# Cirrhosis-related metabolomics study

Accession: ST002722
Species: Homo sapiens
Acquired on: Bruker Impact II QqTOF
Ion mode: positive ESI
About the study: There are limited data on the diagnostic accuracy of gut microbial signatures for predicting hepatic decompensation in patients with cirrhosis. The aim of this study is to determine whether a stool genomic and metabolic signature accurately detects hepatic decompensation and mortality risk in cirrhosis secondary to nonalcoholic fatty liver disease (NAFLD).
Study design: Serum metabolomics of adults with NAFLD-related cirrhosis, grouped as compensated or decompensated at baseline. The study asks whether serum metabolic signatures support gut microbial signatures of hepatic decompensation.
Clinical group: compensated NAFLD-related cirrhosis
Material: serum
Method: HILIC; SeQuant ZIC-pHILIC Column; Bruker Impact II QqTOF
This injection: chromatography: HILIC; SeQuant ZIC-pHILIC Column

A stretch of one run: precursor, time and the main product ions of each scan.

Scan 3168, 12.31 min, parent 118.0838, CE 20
strong (>30%): 118.087

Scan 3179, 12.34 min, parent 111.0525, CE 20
strong (>30%): 82.053

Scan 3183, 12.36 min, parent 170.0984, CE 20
strong (>30%): 95.061 96.068 109.076 124.088
medium (5-30%): 68.049 83.061 97.076 126.104

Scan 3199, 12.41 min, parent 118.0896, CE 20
strong (>30%): 118.087

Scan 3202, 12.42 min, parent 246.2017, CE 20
strong (>30%): 88.076 228.196

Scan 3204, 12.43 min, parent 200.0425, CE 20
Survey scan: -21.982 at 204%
strong (>30%): 98.975 119.020

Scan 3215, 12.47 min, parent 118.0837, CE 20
strong (>30%): 118.087

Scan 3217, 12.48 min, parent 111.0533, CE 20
strong (>30%): 83.061

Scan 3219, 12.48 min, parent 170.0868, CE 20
strong (>30%): 96.068 109.076
medium (5-30%): 68.050 81.046 83.060 95.061 97.076 124.088 125.072 126.103

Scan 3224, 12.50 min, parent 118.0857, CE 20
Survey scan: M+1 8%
strong (>30%): 118.087
medium (5-30%): 72.081

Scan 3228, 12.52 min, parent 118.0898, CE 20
strong (>30%): 118.088

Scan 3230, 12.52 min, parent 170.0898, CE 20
strong (>30%): 96.069 170.093
medium (5-30%): 68.050 81.045 83.061 95.060 97.076 109.077 124.088 125.072 126.104

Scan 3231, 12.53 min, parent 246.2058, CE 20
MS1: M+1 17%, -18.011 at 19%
strong (>30%): 246.207

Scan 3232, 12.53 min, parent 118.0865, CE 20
strong (>30%): 118.087

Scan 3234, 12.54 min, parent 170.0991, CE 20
strong (>30%): 96.069 109.077
medium (5-30%): 83.061 95.061 97.075 124.088 126.105

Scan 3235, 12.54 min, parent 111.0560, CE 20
strong (>30%): 83.061

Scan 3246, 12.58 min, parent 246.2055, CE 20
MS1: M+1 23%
strong (>30%): 246.208
medium (5-30%): 88.076

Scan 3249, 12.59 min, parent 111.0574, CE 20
strong (>30%): 82.053 83.060

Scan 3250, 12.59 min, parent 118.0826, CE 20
strong (>30%): 118.087

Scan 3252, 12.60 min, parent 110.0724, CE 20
strong (>30%): 82.053

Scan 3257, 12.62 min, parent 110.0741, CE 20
strong (>30%): 82.053 83.061

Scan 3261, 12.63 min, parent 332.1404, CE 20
strong (>30%): 332.142
medium (5-30%): 178.060 314.126

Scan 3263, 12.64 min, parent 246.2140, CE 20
strong (>30%): 70.066 88.076

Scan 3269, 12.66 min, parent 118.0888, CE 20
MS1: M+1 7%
strong (>30%): 118.087

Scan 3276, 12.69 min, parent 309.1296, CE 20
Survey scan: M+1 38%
strong (>30%): 130.051 273.108 291.116 295.171

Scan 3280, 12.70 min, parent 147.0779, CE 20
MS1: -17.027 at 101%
strong (>30%): 84.044

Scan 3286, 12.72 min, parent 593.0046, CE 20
strong (>30%): 133.029 248.022 363.017

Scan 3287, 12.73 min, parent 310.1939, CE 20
strong (>30%): 295.170
medium (5-30%): 223.111 273.110 296.173

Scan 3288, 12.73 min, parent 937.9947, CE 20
strong (>30%): 478.007 593.002 708.001

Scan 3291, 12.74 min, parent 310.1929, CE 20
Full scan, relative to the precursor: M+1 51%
strong (>30%): 295.170
medium (5-30%): 223.116 296.174

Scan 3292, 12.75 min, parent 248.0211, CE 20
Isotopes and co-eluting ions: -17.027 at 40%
strong (>30%): 116.002 133.029 246.206
medium (5-30%): 88.075

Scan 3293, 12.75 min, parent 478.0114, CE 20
strong (>30%): 133.030 248.020

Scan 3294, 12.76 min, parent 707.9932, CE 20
strong (>30%): 133.030 248.022 363.017 478.009
medium (5-30%): 365.014 593.005

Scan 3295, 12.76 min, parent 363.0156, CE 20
strong (>30%): 133.029

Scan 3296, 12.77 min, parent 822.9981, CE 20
strong (>30%): 248.019 363.016 478.012 593.007

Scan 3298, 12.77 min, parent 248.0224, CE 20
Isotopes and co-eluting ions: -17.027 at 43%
strong (>30%): 116.002 133.029 246.207
medium (5-30%): 88.076

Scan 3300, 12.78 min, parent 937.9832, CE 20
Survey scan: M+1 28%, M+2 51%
strong (>30%): 478.012 593.006 595.003 708.006

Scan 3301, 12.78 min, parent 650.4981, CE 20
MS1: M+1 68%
strong (>30%): 133.029 248.022 478.012

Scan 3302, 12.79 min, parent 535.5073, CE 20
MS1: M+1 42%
strong (>30%): 133.029 248.019

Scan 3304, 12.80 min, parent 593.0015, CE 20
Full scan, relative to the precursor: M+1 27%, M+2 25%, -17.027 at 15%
strong (>30%): 133.029 248.022 363.015
medium (5-30%): 230.996

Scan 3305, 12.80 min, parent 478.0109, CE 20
strong (>30%): 133.029 248.022

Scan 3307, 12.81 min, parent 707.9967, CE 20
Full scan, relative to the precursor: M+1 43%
strong (>30%): 133.029 248.021 363.017 478.009

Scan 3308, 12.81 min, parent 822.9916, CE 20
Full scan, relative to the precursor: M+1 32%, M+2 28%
strong (>30%): 593.006

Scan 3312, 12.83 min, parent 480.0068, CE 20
strong (>30%): 133.029 248.022

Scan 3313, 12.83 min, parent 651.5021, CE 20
strong (>30%): 133.028

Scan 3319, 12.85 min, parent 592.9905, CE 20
strong (>30%): 133.028 230.994 248.021 363.018

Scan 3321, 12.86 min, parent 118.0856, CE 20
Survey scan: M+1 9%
strong (>30%): 118.087

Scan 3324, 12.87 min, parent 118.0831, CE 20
strong (>30%): 118.087

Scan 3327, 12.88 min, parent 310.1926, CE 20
strong (>30%): 295.169
medium (5-30%): 296.173
weak (<5%): 273.109

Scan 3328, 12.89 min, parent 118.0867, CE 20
strong (>30%): 118.087

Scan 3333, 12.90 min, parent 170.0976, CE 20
strong (>30%): 95.060 96.069
medium (5-30%): 97.076 109.077 124.088 126.103

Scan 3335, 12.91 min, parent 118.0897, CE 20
strong (>30%): 118.087

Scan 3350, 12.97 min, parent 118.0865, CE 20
strong (>30%): 118.087

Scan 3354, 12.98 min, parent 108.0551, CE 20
strong (>30%): 81.045

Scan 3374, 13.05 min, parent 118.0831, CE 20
strong (>30%): 118.087

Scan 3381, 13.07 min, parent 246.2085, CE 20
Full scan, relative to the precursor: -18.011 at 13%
strong (>30%): 246.206
medium (5-30%): 88.075

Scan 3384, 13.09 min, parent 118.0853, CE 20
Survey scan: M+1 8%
strong (>30%): 118.087

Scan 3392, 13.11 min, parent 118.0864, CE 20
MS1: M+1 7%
strong (>30%): 72.081 118.088

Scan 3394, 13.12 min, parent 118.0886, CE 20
strong (>30%): 118.087

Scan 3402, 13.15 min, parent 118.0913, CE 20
strong (>30%): 118.087

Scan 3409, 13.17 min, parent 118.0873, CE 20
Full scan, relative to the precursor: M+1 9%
strong (>30%): 118.087

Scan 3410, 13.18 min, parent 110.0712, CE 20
strong (>30%): 83.061

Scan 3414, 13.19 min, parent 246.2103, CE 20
strong (>30%): 88.076 228.195
